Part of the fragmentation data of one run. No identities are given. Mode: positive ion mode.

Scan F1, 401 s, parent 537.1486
mz 373.090 abund 15
mz 372.100 abund 24
mz 371.100 abund 36
mz 356.074 abund 22
mz 355.071 abund 100
mz 299.056 abund 32
mz 285.007 abund 46
mz 283.028 abund 12
mz 282.283 abund 15
mz 268.977 abund 14
mz 226.043 abund 31
mz 225.045 abund 57
mz 225.002 abund 12
mz 223.062 abund 50

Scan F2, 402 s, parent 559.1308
mz 559.134 abund 100
mz 374.098 abund 3
mz 373.095 abund 5
mz 372.112 abund 5
mz 371.107 abund 2
mz 358.079 abund 4
mz 358.050 abund 3
mz 357.074 abund 5
mz 301.220 abund 3
mz 301.061 abund 4
mz 225.065 abund 5
mz 224.068 abund 3
mz 209.012 abund 3
mz 196.961 abund 2

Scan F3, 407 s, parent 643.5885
mz 643.587 abund 100
mz 641.485 abund 8
mz 407.307 abund 6
mz 392.307 abund 13
mz 391.307 abund 21
mz 173.017 abund 4
mz 172.014 abund 10
mz 171.014 abund 30
mz 156.018 abund 3
mz 155.020 abund 20
mz 154.998 abund 4
mz 153.004 abund 12
mz 138.008 abund 3
mz 137.006 abund 11

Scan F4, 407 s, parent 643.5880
mz 643.591 abund 100
mz 641.484 abund 9
mz 392.301 abund 8
mz 391.305 abund 20
mz 348.078 abund 5
mz 173.013 abund 12
mz 172.019 abund 5
mz 171.014 abund 56
mz 156.015 abund 5
mz 155.020 abund 15
mz 153.003 abund 18
mz 137.030 abund 4
mz 137.009 abund 19
mz 121.015 abund 11

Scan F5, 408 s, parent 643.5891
mz 643.587 abund 100
mz 641.474 abund 10
mz 601.494 abund 3
mz 393.302 abund 8
mz 392.308 abund 12
mz 391.308 abund 24
mz 172.014 abund 4
mz 171.014 abund 50
mz 157.013 abund 3
mz 155.018 abund 16
mz 154.994 abund 4
mz 153.003 abund 10
mz 137.006 abund 8
mz 121.013 abund 6

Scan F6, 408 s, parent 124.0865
mz 124.087 abund 100
mz 79.055 abund 8

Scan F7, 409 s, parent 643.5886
mz 643.589 abund 100
mz 641.476 abund 12
mz 392.317 abund 9
mz 391.310 abund 25
mz 172.993 abund 4
mz 172.013 abund 4
mz 171.014 abund 45
mz 166.036 abund 2
mz 157.017 abund 3
mz 156.013 abund 3
mz 155.018 abund 11
mz 153.005 abund 7
mz 137.010 abund 8
mz 121.010 abund 5

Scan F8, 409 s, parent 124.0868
mz 124.086 abund 100
mz 84.014 abund 8

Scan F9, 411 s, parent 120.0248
mz 116.004 abund 11
mz 108.906 abund 12
mz 106.011 abund 21
mz 100.015 abund 15
mz 97.009 abund 17
mz 88.006 abund 100

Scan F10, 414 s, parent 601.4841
mz 601.490 abund 100
mz 247.014 abund 41
mz 232.998 abund 20
mz 229.004 abund 39
mz 214.990 abund 28
mz 214.006 abund 14
mz 213.007 abund 26
mz 198.990 abund 19
mz 197.013 abund 57
mz 196.977 abund 35
mz 195.999 abund 13
mz 194.993 abund 32
mz 183.001 abund 15
mz 164.983 abund 15

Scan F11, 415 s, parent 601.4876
mz 601.484 abund 100
mz 283.095 abund 9
mz 247.009 abund 9
mz 231.014 abund 12
mz 229.000 abund 19
mz 216.983 abund 7
mz 214.989 abund 17
mz 214.009 abund 8
mz 213.005 abund 21
mz 210.991 abund 7
mz 198.985 abund 14
mz 197.011 abund 21
mz 196.976 abund 12
mz 194.994 abund 23

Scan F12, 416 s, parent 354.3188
mz 354.319 abund 19
mz 349.317 abund 20
mz 332.303 abund 19
mz 331.303 abund 100
mz 314.293 abund 13
mz 313.293 abund 52
mz 295.284 abund 11
mz 147.084 abund 15
mz 131.087 abund 31
mz 117.072 abund 19
mz 95.016 abund 26
mz 93.034 abund 8
mz 79.020 abund 17
mz 77.004 abund 20

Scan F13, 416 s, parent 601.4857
mz 601.482 abund 100
mz 281.105 abund 17
mz 229.002 abund 27
mz 214.984 abund 24
mz 214.004 abund 20
mz 213.001 abund 43
mz 198.991 abund 28
mz 197.979 abund 14
mz 197.015 abund 33
mz 196.975 abund 22
mz 194.997 abund 24
mz 180.979 abund 15
mz 179.003 abund 13
mz 169.030 abund 17

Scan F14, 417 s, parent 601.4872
mz 601.479 abund 100
mz 247.009 abund 14
mz 233.997 abund 8
mz 229.991 abund 8
mz 229.003 abund 32
mz 215.988 abund 8
mz 215.001 abund 7
mz 213.006 abund 35
mz 198.987 abund 23
mz 197.011 abund 40
mz 196.973 abund 17
mz 194.994 abund 13
mz 183.996 abund 8
mz 180.979 abund 16

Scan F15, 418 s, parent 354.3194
mz 354.315 abund 21
mz 349.314 abund 15
mz 332.304 abund 27
mz 331.304 abund 100
mz 314.296 abund 16
mz 313.292 abund 52
mz 149.100 abund 13
mz 147.082 abund 14
mz 131.090 abund 36
mz 117.071 abund 26
mz 113.024 abund 13
mz 95.015 abund 19
mz 93.036 abund 18
mz 75.025 abund 25

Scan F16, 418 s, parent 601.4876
mz 601.486 abund 100
mz 598.584 abund 9
mz 281.115 abund 8
mz 247.011 abund 32
mz 232.999 abund 18
mz 231.007 abund 15
mz 229.002 abund 39
mz 214.987 abund 21
mz 213.005 abund 23
mz 198.995 abund 14
mz 197.012 abund 21
mz 195.989 abund 8
mz 194.996 abund 15
mz 180.979 abund 22

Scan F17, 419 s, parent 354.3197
mz 354.315 abund 20
mz 349.317 abund 24
mz 332.307 abund 24
mz 331.304 abund 100
mz 314.293 abund 14
mz 313.293 abund 50
mz 147.086 abund 22
mz 135.084 abund 13
mz 131.088 abund 46
mz 117.073 abund 36
mz 95.016 abund 35
mz 93.038 abund 12
mz 77.005 abund 17
mz 75.027 abund 13

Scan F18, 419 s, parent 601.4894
mz 601.484 abund 100
mz 247.015 abund 22
mz 232.998 abund 23
mz 231.020 abund 15
mz 230.000 abund 14
mz 229.004 abund 42
mz 214.988 abund 37
mz 214.003 abund 13
mz 213.009 abund 40
mz 198.994 abund 34
mz 197.012 abund 23
mz 194.996 abund 15
mz 182.993 abund 12
mz 180.983 abund 25

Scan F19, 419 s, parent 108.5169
mz 107.014 abund 53
mz 106.016 abund 23
mz 102.945 abund 20
mz 98.010 abund 100
mz 97.009 abund 49
mz 96.008 abund 47
mz 87.004 abund 37

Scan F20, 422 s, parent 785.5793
mz 785.578 abund 100
mz 783.662 abund 5
mz 775.592 abund 4
mz 774.580 abund 4
mz 434.310 abund 6
mz 297.985 abund 5
mz 255.007 abund 4
mz 240.946 abund 4
mz 229.000 abund 13
mz 218.010 abund 4
mz 197.013 abund 5
mz 196.054 abund 6
mz 180.004 abund 4
mz 158.971 abund 4

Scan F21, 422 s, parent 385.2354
mz 385.234 abund 100
mz 383.400 abund 9
mz 383.282 abund 8
mz 361.025 abund 7
mz 360.331 abund 11
mz 334.773 abund 10
mz 311.113 abund 10
mz 290.855 abund 6
mz 260.081 abund 10
mz 149.933 abund 13
mz 115.024 abund 11

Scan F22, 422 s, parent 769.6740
mz 769.672 abund 100
mz 247.011 abund 29
mz 230.997 abund 13
mz 229.000 abund 43
mz 214.988 abund 38
mz 214.001 abund 15
mz 213.007 abund 41
mz 199.991 abund 12
mz 198.990 abund 36
mz 197.012 abund 60
mz 196.971 abund 25
mz 195.000 abund 17
mz 180.977 abund 10
mz 179.000 abund 12

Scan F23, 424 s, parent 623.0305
mz 623.030 abund 100
mz 558.010 abund 41
mz 540.008 abund 71
mz 477.993 abund 31
mz 475.988 abund 23
mz 393.972 abund 32
mz 391.307 abund 31
mz 331.956 abund 23
mz 289.947 abund 30
mz 287.951 abund 24
mz 247.932 abund 29
mz 245.937 abund 67
mz 171.011 abund 23
mz 153.000 abund 25

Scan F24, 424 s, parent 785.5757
mz 785.577 abund 100
mz 698.532 abund 5
mz 533.382 abund 5
mz 479.356 abund 4
mz 413.705 abund 5
mz 410.655 abund 5
mz 346.310 abund 4
mz 275.000 abund 5
mz 273.019 abund 4
mz 251.994 abund 4
mz 247.017 abund 6
mz 238.961 abund 5
mz 230.984 abund 5
mz 161.010 abund 5

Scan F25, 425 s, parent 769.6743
mz 769.675 abund 100
mz 247.014 abund 15
mz 232.994 abund 20
mz 230.000 abund 11
mz 229.003 abund 25
mz 214.983 abund 18
mz 213.005 abund 50
mz 210.995 abund 12
mz 199.008 abund 12
mz 198.997 abund 12
mz 197.011 abund 34
mz 196.976 abund 17
mz 194.995 abund 24
mz 180.981 abund 22

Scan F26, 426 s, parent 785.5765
mz 785.573 abund 100
mz 783.569 abund 7
mz 783.175 abund 7
mz 665.588 abund 5
mz 585.781 abund 5
mz 433.294 abund 6
mz 391.281 abund 5
mz 238.998 abund 5
mz 236.971 abund 5
mz 232.985 abund 5
mz 205.930 abund 5
mz 198.981 abund 5
mz 195.212 abund 5
mz 136.049 abund 5

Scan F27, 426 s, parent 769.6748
mz 769.676 abund 100
mz 247.013 abund 15
mz 231.018 abund 14
mz 229.999 abund 14
mz 229.002 abund 43
mz 214.984 abund 18
mz 213.008 abund 39
mz 210.989 abund 10
mz 198.994 abund 26
mz 197.011 abund 21
mz 196.976 abund 16
mz 194.995 abund 14
mz 182.992 abund 13
mz 180.978 abund 14

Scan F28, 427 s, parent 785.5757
mz 785.574 abund 100
mz 601.484 abund 5
mz 475.564 abund 6
mz 435.288 abund 5
mz 434.279 abund 6
mz 369.792 abund 4
mz 283.066 abund 4
mz 244.978 abund 6
mz 229.005 abund 13
mz 213.003 abund 4
mz 184.076 abund 5
mz 180.982 abund 4
mz 153.943 abund 4
mz 151.001 abund 5

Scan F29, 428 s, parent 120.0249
mz 116.969 abund 22
mz 114.979 abund 43
mz 114.953 abund 27
mz 110.018 abund 29
mz 109.019 abund 21
mz 107.012 abund 48
mz 106.014 abund 50
mz 100.003 abund 9
mz 97.011 abund 100
mz 80.930 abund 21
mz 78.930 abund 21

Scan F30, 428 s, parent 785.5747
mz 785.572 abund 100
mz 743.653 abund 4
mz 555.228 abund 4
mz 475.817 abund 5
mz 338.798 abund 5
mz 336.880 abund 5
mz 281.100 abund 5
mz 281.023 abund 5
mz 257.001 abund 4
mz 229.002 abund 5
mz 215.973 abund 4
mz 214.987 abund 6
mz 213.010 abund 6
mz 199.027 abund 4

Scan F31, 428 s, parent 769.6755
mz 769.675 abund 100
mz 232.998 abund 21
mz 231.003 abund 12
mz 229.993 abund 12
mz 229.002 abund 46
mz 217.003 abund 16
mz 214.987 abund 22
mz 213.006 abund 35
mz 210.992 abund 17
mz 198.992 abund 35
mz 198.014 abund 28
mz 197.012 abund 71
mz 194.995 abund 40
mz 179.001 abund 17

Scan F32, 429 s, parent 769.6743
mz 769.675 abund 100
mz 247.011 abund 16
mz 229.001 abund 36
mz 216.987 abund 8
mz 214.987 abund 18
mz 213.005 abund 32
mz 210.988 abund 17
mz 198.989 abund 22
mz 198.009 abund 7
mz 197.014 abund 32
mz 196.000 abund 12
mz 194.996 abund 22
mz 180.985 abund 12
mz 178.999 abund 8

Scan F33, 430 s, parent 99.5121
mz 98.004 abund 13
mz 97.009 abund 100
mz 96.009 abund 9
mz 88.005 abund 22
mz 87.001 abund 4

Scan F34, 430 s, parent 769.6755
mz 769.675 abund 100
mz 247.013 abund 13
mz 232.995 abund 12
mz 230.005 abund 8
mz 228.999 abund 36
mz 214.988 abund 16
mz 213.007 abund 25
mz 198.991 abund 27
mz 198.008 abund 8
mz 197.008 abund 32
mz 196.974 abund 10
mz 195.998 abund 13
mz 194.999 abund 19
mz 179.000 abund 14

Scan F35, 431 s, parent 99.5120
mz 98.008 abund 15
mz 97.009 abund 100
mz 96.009 abund 17
mz 88.004 abund 19
mz 79.023 abund 5

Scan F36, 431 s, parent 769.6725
mz 769.669 abund 100
mz 247.010 abund 16
mz 231.017 abund 12
mz 230.995 abund 12
mz 230.002 abund 13
mz 229.004 abund 60
mz 214.987 abund 25
mz 213.005 abund 30
mz 210.993 abund 12
mz 198.993 abund 17
mz 197.013 abund 58
mz 194.995 abund 39
mz 180.982 abund 19
mz 179.001 abund 17

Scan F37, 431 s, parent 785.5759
mz 785.578 abund 100
mz 617.456 abund 5
mz 456.784 abund 5
mz 427.276 abund 7
mz 309.205 abund 5
mz 297.173 abund 5
mz 289.010 abund 6
mz 282.105 abund 6
mz 263.088 abund 5
mz 236.970 abund 5
mz 228.996 abund 7
mz 223.101 abund 5
mz 214.997 abund 5
mz 85.101 abund 6

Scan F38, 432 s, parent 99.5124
mz 98.008 abund 39
mz 97.046 abund 8
mz 97.029 abund 17
mz 97.009 abund 100
mz 96.007 abund 20
mz 89.003 abund 5
mz 88.003 abund 13
mz 87.006 abund 12
mz 74.936 abund 7

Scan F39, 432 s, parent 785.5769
mz 785.571 abund 100
mz 783.662 abund 6
mz 769.663 abund 4
mz 763.529 abund 4
mz 601.486 abund 7
mz 431.321 abund 4
mz 283.089 abund 3
mz 230.005 abund 3
mz 215.987 abund 3
mz 214.001 abund 3
mz 212.996 abund 3
mz 210.994 abund 3
mz 206.878 abund 4
mz 197.006 abund 3

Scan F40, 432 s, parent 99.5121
mz 98.007 abund 50
mz 97.128 abund 7
mz 97.008 abund 100
mz 96.010 abund 7
mz 92.953 abund 6
mz 88.024 abund 5
mz 88.005 abund 31
mz 87.011 abund 6
mz 79.017 abund 14
mz 78.999 abund 5

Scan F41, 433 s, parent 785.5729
mz 785.578 abund 100
mz 747.657 abund 3
mz 643.584 abund 3
mz 461.304 abund 3
mz 427.048 abund 3
mz 416.257 abund 3
mz 350.873 abund 3
mz 274.898 abund 3
mz 244.936 abund 3
mz 230.998 abund 6
mz 229.001 abund 5
mz 214.987 abund 6
mz 213.004 abund 5
mz 197.003 abund 3

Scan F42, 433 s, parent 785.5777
mz 785.574 abund 100
mz 765.469 abund 4
mz 748.554 abund 3
mz 677.903 abund 3
mz 653.415 abund 3
mz 533.386 abund 4
mz 441.324 abund 3
mz 402.023 abund 4
mz 303.926 abund 3
mz 297.099 abund 4
mz 247.020 abund 6
mz 229.002 abund 5
mz 194.995 abund 4
mz 177.087 abund 4

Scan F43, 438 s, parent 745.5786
mz 745.578 abund 40
mz 677.478 abund 38
mz 325.081 abund 19
mz 271.995 abund 20
mz 270.994 abund 19
mz 258.010 abund 22
mz 257.018 abund 22
mz 256.981 abund 28
mz 254.997 abund 47
mz 254.959 abund 25
mz 242.999 abund 23
mz 240.982 abund 100
mz 238.965 abund 22
mz 224.988 abund 38

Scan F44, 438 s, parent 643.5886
mz 643.589 abund 100
mz 641.475 abund 16
mz 601.507 abund 5
mz 393.295 abund 3
mz 392.306 abund 10
mz 391.306 abund 32
mz 199.017 abund 3
mz 171.013 abund 32
mz 157.016 abund 3
mz 155.020 abund 10
mz 153.004 abund 11
mz 139.019 abund 4
mz 137.010 abund 12
mz 121.012 abund 4

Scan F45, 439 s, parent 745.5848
mz 678.497 abund 27
mz 677.494 abund 36
mz 509.298 abund 21
mz 273.010 abund 23
mz 270.989 abund 29
mz 268.976 abund 20
mz 258.994 abund 30
mz 256.978 abund 81
mz 255.001 abund 67
mz 254.961 abund 26
mz 243.003 abund 21
mz 242.982 abund 32
mz 240.987 abund 100
mz 238.974 abund 24

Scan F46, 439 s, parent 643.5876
mz 643.591 abund 100
mz 641.481 abund 9
mz 601.488 abund 4
mz 392.305 abund 11
mz 391.306 abund 25
mz 173.010 abund 6
mz 172.010 abund 4
mz 171.014 abund 52
mz 156.020 abund 5
mz 155.020 abund 13
mz 154.006 abund 3
mz 153.006 abund 16
mz 137.007 abund 14
mz 121.013 abund 8

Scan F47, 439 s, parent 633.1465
mz 633.152 abund 100
mz 432.096 abund 3
mz 431.095 abund 4
mz 373.102 abund 16
mz 371.106 abund 5
mz 357.063 abund 4
mz 356.073 abund 4
mz 305.019 abund 3
mz 300.058 abund 3
mz 268.001 abund 5
mz 226.046 abund 5
mz 224.063 abund 3
mz 223.063 abund 4
mz 214.983 abund 4

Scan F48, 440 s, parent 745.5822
mz 325.084 abund 26
mz 274.988 abund 35
mz 270.995 abund 37
mz 257.013 abund 33
mz 256.977 abund 33
mz 256.000 abund 27
mz 255.000 abund 69
mz 254.962 abund 33
mz 242.996 abund 38
mz 241.983 abund 46
mz 240.983 abund 100
mz 239.004 abund 30
mz 238.970 abund 39
mz 224.988 abund 45

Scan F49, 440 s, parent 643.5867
mz 643.587 abund 100
mz 641.474 abund 11
mz 392.308 abund 8
mz 391.303 abund 28
mz 189.023 abund 5
mz 173.009 abund 8
mz 172.016 abund 11
mz 171.015 abund 43
mz 156.020 abund 3
mz 155.019 abund 10
mz 154.003 abund 5
mz 153.004 abund 19
mz 137.007 abund 23
mz 121.013 abund 11

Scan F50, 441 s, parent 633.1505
mz 633.149 abund 100
mz 447.123 abund 2
mz 375.088 abund 2
mz 373.101 abund 9
mz 371.098 abund 5
mz 358.070 abund 3
mz 357.068 abund 5
mz 356.070 abund 5
mz 301.062 abund 3
mz 299.062 abund 5
mz 287.010 abund 2
mz 285.013 abund 3
mz 225.060 abund 5
mz 223.063 abund 5

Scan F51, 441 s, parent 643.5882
mz 643.588 abund 100
mz 641.472 abund 9
mz 602.484 abund 4
mz 601.486 abund 5
mz 392.307 abund 8
mz 391.307 abund 32
mz 172.016 abund 6
mz 171.013 abund 36
mz 157.001 abund 5
mz 155.020 abund 16
mz 154.004 abund 7
mz 153.004 abund 16
mz 137.009 abund 16
mz 121.014 abund 9

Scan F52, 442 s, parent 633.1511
mz 633.153 abund 100
mz 601.484 abund 5
mz 447.124 abund 6
mz 373.102 abund 6
mz 362.028 abund 5
mz 357.069 abund 5
mz 356.069 abund 7
mz 355.075 abund 13
mz 299.063 abund 6
mz 287.007 abund 6
mz 246.998 abund 5
mz 227.059 abund 5
mz 227.032 abund 5
mz 225.046 abund 11

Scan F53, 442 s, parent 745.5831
mz 745.589 abund 56
mz 678.482 abund 32
mz 677.485 abund 100
mz 663.463 abund 25
mz 509.295 abund 46
mz 425.177 abund 25
mz 258.989 abund 38
mz 257.018 abund 31
mz 256.981 abund 65
mz 256.002 abund 30
mz 254.997 abund 79
mz 254.962 abund 61
mz 242.996 abund 55
mz 240.986 abund 87

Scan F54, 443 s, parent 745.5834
mz 678.490 abund 26
mz 677.485 abund 25
mz 510.293 abund 25
mz 325.077 abund 22
mz 270.997 abund 25
mz 259.995 abund 17
mz 258.993 abund 23
mz 257.017 abund 18
mz 256.981 abund 49
mz 255.000 abund 43
mz 242.988 abund 20
mz 241.985 abund 27
mz 240.983 abund 100
mz 224.988 abund 32

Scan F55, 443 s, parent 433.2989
mz 433.300 abund 100
mz 388.779 abund 20
mz 351.186 abund 25
mz 270.986 abund 19
mz 267.086 abund 16
mz 247.015 abund 54
mz 232.998 abund 18
mz 229.002 abund 34
mz 214.982 abund 17
mz 213.007 abund 78
mz 198.009 abund 21
mz 197.007 abund 29
mz 194.997 abund 20
mz 180.980 abund 20

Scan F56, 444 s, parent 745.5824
mz 745.576 abund 42
mz 678.488 abund 24
mz 677.484 abund 52
mz 663.472 abund 29
mz 509.296 abund 27
mz 495.269 abund 20
mz 274.990 abund 27
mz 258.991 abund 24
mz 256.979 abund 30
mz 254.999 abund 64
mz 254.961 abund 32
mz 242.992 abund 22
mz 240.984 abund 100
mz 224.990 abund 40

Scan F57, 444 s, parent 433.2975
mz 433.299 abund 100
mz 419.772 abund 12
mz 281.109 abund 20
mz 267.092 abund 12
mz 247.004 abund 17
mz 230.001 abund 17
mz 229.002 abund 28
mz 213.007 abund 45
mz 198.992 abund 18
mz 197.012 abund 26
mz 196.977 abund 16
mz 194.994 abund 17
mz 171.015 abund 11
mz 164.985 abund 13

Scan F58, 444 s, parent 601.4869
mz 601.485 abund 100
mz 598.566 abund 6
mz 247.011 abund 14
mz 229.001 abund 25
mz 214.988 abund 13
mz 214.007 abund 6
mz 213.007 abund 22
mz 210.989 abund 6
mz 198.990 abund 13
mz 197.012 abund 19
mz 196.976 abund 8
mz 194.995 abund 7
mz 178.999 abund 11
mz 164.985 abund 6

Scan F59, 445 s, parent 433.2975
mz 433.299 abund 100
mz 351.174 abund 27
mz 281.109 abund 25
mz 267.093 abund 39
mz 247.010 abund 37
mz 231.022 abund 27
mz 229.007 abund 22
mz 214.987 abund 24
mz 214.011 abund 24
mz 213.007 abund 75
mz 200.992 abund 25
mz 198.989 abund 27
mz 197.013 abund 46
mz 194.993 abund 32

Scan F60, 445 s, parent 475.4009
mz 475.402 abund 75
mz 472.338 abund 15
mz 441.816 abund 13
mz 433.299 abund 22
mz 363.206 abund 12
mz 251.050 abund 12
mz 223.120 abund 17
mz 172.006 abund 18
mz 171.013 abund 100
mz 169.033 abund 11
mz 155.017 abund 48
mz 154.982 abund 12
mz 153.005 abund 46
mz 137.007 abund 26

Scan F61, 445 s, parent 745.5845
mz 745.584 abund 90
mz 678.483 abund 40
mz 663.468 abund 34
mz 509.297 abund 47
mz 325.078 abund 31
mz 270.995 abund 35
mz 258.997 abund 50
mz 256.978 abund 41
mz 255.999 abund 40
mz 255.000 abund 85
mz 254.969 abund 37
mz 241.985 abund 31
mz 240.981 abund 100
mz 238.969 abund 34

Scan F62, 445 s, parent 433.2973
mz 433.295 abund 100
mz 386.343 abund 21
mz 318.930 abund 31
mz 281.109 abund 43
mz 267.093 abund 34
mz 232.995 abund 53
mz 231.028 abund 21
mz 229.002 abund 84
mz 214.988 abund 50
mz 213.009 abund 33
mz 197.011 abund 69
mz 194.995 abund 29
mz 180.977 abund 42
mz 177.983 abund 27

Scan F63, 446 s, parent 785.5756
mz 785.578 abund 100
mz 776.482 abund 2
mz 603.480 abund 2
mz 602.486 abund 3
mz 434.296 abund 3
mz 429.095 abund 2
mz 284.014 abund 2
mz 255.007 abund 2
mz 247.013 abund 2
mz 239.016 abund 2
mz 229.009 abund 2
mz 214.987 abund 3
mz 213.008 abund 2
mz 209.012 abund 2

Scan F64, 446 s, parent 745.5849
mz 745.583 abund 33
mz 509.299 abund 17
mz 495.289 abund 18
mz 270.991 abund 33
mz 258.991 abund 26
mz 256.972 abund 29
mz 256.000 abund 19
mz 255.000 abund 79
mz 254.965 abund 19
mz 242.997 abund 35
mz 241.983 abund 17
mz 240.985 abund 100
mz 238.964 abund 20
mz 224.989 abund 23

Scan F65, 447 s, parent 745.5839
mz 745.586 abund 46
mz 679.482 abund 28
mz 677.485 abund 36
mz 663.461 abund 26
mz 274.992 abund 53
mz 270.995 abund 29
mz 258.989 abund 30
mz 256.982 abund 77
mz 254.999 abund 80
mz 254.964 abund 26
mz 242.996 abund 47
mz 240.982 abund 100
mz 238.966 abund 32
mz 224.990 abund 43

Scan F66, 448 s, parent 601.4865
mz 601.487 abund 100
mz 281.107 abund 7
mz 247.010 abund 15
mz 232.995 abund 8
mz 229.002 abund 21
mz 214.987 abund 19
mz 213.009 abund 17
mz 210.991 abund 11
mz 198.996 abund 19
mz 197.012 abund 32
mz 196.975 abund 9
mz 182.998 abund 7
mz 180.979 abund 7
mz 178.998 abund 6

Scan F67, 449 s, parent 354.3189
mz 354.316 abund 11
mz 349.314 abund 12
mz 332.304 abund 39
mz 331.305 abund 100
mz 314.296 abund 15
mz 313.292 abund 41
mz 147.083 abund 12
mz 131.088 abund 22
mz 117.072 abund 19
mz 99.063 abund 13
mz 93.035 abund 19
mz 79.020 abund 15
mz 77.006 abund 13
mz 75.025 abund 22

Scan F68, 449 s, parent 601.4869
mz 601.486 abund 100
mz 281.104 abund 7
mz 247.014 abund 14
mz 233.000 abund 6
mz 229.003 abund 24
mz 217.003 abund 6
mz 214.985 abund 15
mz 213.007 abund 21
mz 210.993 abund 10
mz 198.990 abund 9
mz 197.013 abund 22
mz 194.997 abund 10
mz 182.995 abund 6
mz 180.978 abund 10

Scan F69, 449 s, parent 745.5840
mz 745.592 abund 34
mz 678.490 abund 23
mz 677.490 abund 41
mz 327.089 abund 20
mz 274.992 abund 37
mz 270.997 abund 19
mz 258.994 abund 35
mz 256.980 abund 43
mz 254.999 abund 100
mz 254.958 abund 30
mz 240.983 abund 66
mz 239.972 abund 21
mz 239.005 abund 35
mz 238.969 abund 38

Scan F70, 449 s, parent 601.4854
mz 601.485 abund 100
mz 247.012 abund 17
mz 232.993 abund 12
mz 229.004 abund 32
mz 214.986 abund 27
mz 214.007 abund 11
mz 213.008 abund 30
mz 210.992 abund 13
mz 198.995 abund 19
mz 197.013 abund 33
mz 194.995 abund 21
mz 182.998 abund 9
mz 180.978 abund 11
mz 179.001 abund 11

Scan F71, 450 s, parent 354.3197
mz 354.325 abund 23
mz 349.313 abund 19
mz 332.309 abund 27
mz 331.304 abund 100
mz 314.299 abund 14
mz 313.293 abund 52
mz 149.098 abund 14
mz 147.083 abund 30
mz 131.089 abund 21
mz 117.073 abund 24
mz 95.016 abund 27
mz 79.019 abund 19
mz 77.006 abund 28
mz 75.027 abund 14

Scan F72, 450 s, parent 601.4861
mz 601.488 abund 100
mz 247.012 abund 9
mz 229.003 abund 28
mz 216.999 abund 8
mz 214.986 abund 27
mz 213.007 abund 25
mz 210.991 abund 7
mz 198.991 abund 20
mz 197.013 abund 26
mz 196.976 abund 13
mz 194.996 abund 7
mz 180.978 abund 9
mz 179.001 abund 11
mz 164.988 abund 7

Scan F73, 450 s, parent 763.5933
mz 603.488 abund 20
mz 602.493 abund 47
mz 601.490 abund 93
mz 433.299 abund 60
mz 247.012 abund 42
mz 228.998 abund 47
mz 214.989 abund 39
mz 213.008 abund 100
mz 210.992 abund 22
mz 198.993 abund 37
mz 197.009 abund 66
mz 196.976 abund 39
mz 180.980 abund 19
mz 179.001 abund 25

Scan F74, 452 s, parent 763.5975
mz 602.488 abund 59
mz 601.485 abund 100
mz 434.303 abund 32
mz 433.301 abund 59
mz 254.999 abund 29
mz 247.012 abund 29
mz 231.012 abund 28
mz 229.001 abund 31
mz 214.986 abund 35
mz 213.008 abund 35
mz 198.990 abund 39
mz 197.011 abund 80
mz 182.996 abund 24
mz 180.981 abund 32

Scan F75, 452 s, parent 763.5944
mz 747.564 abund 15
mz 603.489 abund 18
mz 602.479 abund 22
mz 601.489 abund 100
mz 434.303 abund 17
mz 433.300 abund 47
mz 254.999 abund 13
mz 247.010 abund 14
mz 229.003 abund 23
mz 214.987 abund 17
mz 213.005 abund 27
mz 198.991 abund 22
mz 197.012 abund 33
mz 194.997 abund 13

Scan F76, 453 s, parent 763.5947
mz 602.481 abund 50
mz 601.485 abund 100
mz 433.306 abund 30
mz 254.964 abund 21
mz 247.010 abund 25
mz 232.994 abund 22
mz 228.999 abund 44
mz 214.985 abund 36
mz 213.003 abund 36
mz 210.992 abund 21
mz 198.993 abund 24
mz 197.010 abund 31
mz 196.975 abund 23
mz 194.997 abund 26

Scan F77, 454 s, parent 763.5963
mz 602.487 abund 37
mz 601.491 abund 100
mz 433.305 abund 49
mz 270.999 abund 22
mz 247.011 abund 33
mz 240.984 abund 29
mz 232.997 abund 26
mz 229.002 abund 56
mz 214.983 abund 21
mz 213.007 abund 60
mz 198.992 abund 29
mz 197.010 abund 60
mz 180.978 abund 20
mz 179.002 abund 26

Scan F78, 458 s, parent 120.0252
mz 120.022 abund 30
mz 115.964 abund 15
mz 111.025 abund 19
mz 108.023 abund 29
mz 107.012 abund 46
mz 106.016 abund 74
mz 105.071 abund 16
mz 100.915 abund 14
mz 98.008 abund 52
mz 97.009 abund 100
mz 76.934 abund 15

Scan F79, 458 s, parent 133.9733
mz 133.975 abund 100
mz 119.021 abund 28
mz 118.971 abund 12
mz 116.972 abund 21
mz 116.952 abund 11
mz 115.963 abund 15
mz 113.016 abund 11
mz 110.915 abund 9
mz 110.019 abund 11
mz 101.010 abund 23
mz 100.005 abund 19
mz 99.005 abund 26
mz 98.007 abund 9
mz 92.946 abund 9

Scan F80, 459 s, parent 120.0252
mz 115.962 abund 17
mz 111.045 abund 21
mz 111.018 abund 27
mz 109.018 abund 26
mz 107.011 abund 36
mz 106.017 abund 100
mz 98.007 abund 20
mz 97.013 abund 51
mz 88.004 abund 59

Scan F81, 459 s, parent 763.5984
mz 745.591 abund 17
mz 603.488 abund 19
mz 602.490 abund 51
mz 601.483 abund 100
mz 433.298 abund 37
mz 255.000 abund 19
mz 229.003 abund 56
mz 214.987 abund 21
mz 213.006 abund 55
mz 198.992 abund 19
mz 197.012 abund 37
mz 194.996 abund 24
mz 180.979 abund 16
mz 179.002 abund 17

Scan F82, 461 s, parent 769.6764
mz 769.676 abund 100
mz 247.013 abund 10
mz 232.998 abund 11
mz 228.999 abund 18
mz 216.987 abund 6
mz 214.987 abund 20
mz 214.005 abund 6
mz 213.006 abund 33
mz 210.991 abund 12
mz 198.991 abund 14
mz 197.011 abund 20
mz 194.995 abund 16
mz 180.979 abund 7
mz 178.998 abund 11

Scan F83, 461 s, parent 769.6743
mz 769.675 abund 100
mz 247.013 abund 11
mz 232.992 abund 7
mz 229.001 abund 24
mz 216.999 abund 6
mz 214.987 abund 11
mz 213.007 abund 28
mz 210.991 abund 6
mz 198.992 abund 14
mz 198.011 abund 7
mz 197.011 abund 18
mz 196.975 abund 10
mz 194.996 abund 10
mz 179.002 abund 8

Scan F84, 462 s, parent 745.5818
mz 745.580 abund 30
mz 677.488 abund 19
mz 495.282 abund 19
mz 325.077 abund 29
mz 274.989 abund 30
mz 270.994 abund 35
mz 258.990 abund 33
mz 257.021 abund 29
mz 256.978 abund 64
mz 254.999 abund 98
mz 254.962 abund 33
mz 241.986 abund 34
mz 240.984 abund 100
mz 224.989 abund 34

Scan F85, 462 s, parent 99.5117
mz 98.007 abund 34
mz 97.056 abund 5
mz 97.010 abund 100
mz 96.009 abund 6
mz 88.998 abund 11
mz 88.002 abund 36

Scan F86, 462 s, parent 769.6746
mz 769.675 abund 100
mz 247.013 abund 19
mz 229.002 abund 35
mz 214.990 abund 15
mz 214.006 abund 8
mz 213.007 abund 28
mz 199.994 abund 6
mz 198.992 abund 19
mz 198.010 abund 10
mz 197.011 abund 32
mz 196.974 abund 7
mz 194.996 abund 18
mz 180.982 abund 7
mz 179.000 abund 9

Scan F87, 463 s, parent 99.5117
mz 98.006 abund 27
mz 97.009 abund 100
mz 88.999 abund 6
mz 88.004 abund 27
mz 87.006 abund 5
mz 78.999 abund 7

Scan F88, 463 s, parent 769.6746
mz 769.675 abund 100
mz 247.011 abund 18
mz 232.995 abund 14
mz 231.016 abund 8
mz 230.002 abund 8
mz 229.002 abund 27
mz 214.986 abund 25
mz 213.007 abund 37
mz 210.992 abund 11
mz 198.991 abund 15
mz 198.010 abund 8
mz 197.010 abund 35
mz 194.996 abund 15
mz 179.001 abund 10

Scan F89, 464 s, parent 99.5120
mz 98.007 abund 57
mz 97.008 abund 100
mz 94.943 abund 8
mz 89.004 abund 12
mz 88.023 abund 17
mz 88.005 abund 24
mz 79.002 abund 13

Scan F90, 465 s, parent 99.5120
mz 98.007 abund 28
mz 97.008 abund 100
mz 92.949 abund 8
mz 88.999 abund 8
mz 88.005 abund 36
mz 87.005 abund 8

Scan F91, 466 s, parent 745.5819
mz 745.584 abund 51
mz 679.482 abund 17
mz 678.498 abund 28
mz 677.485 abund 57
mz 663.472 abund 19
mz 274.991 abund 26
mz 258.996 abund 27
mz 257.012 abund 34
mz 256.979 abund 47
mz 255.000 abund 80
mz 254.963 abund 22
mz 242.991 abund 21
mz 240.982 abund 100
mz 238.969 abund 17

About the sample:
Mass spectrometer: maXis 4G
Study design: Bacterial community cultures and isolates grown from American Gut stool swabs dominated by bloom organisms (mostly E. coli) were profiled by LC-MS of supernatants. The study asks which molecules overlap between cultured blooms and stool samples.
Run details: run type: blank
Dataset: AMG Bloom Attack
Accession: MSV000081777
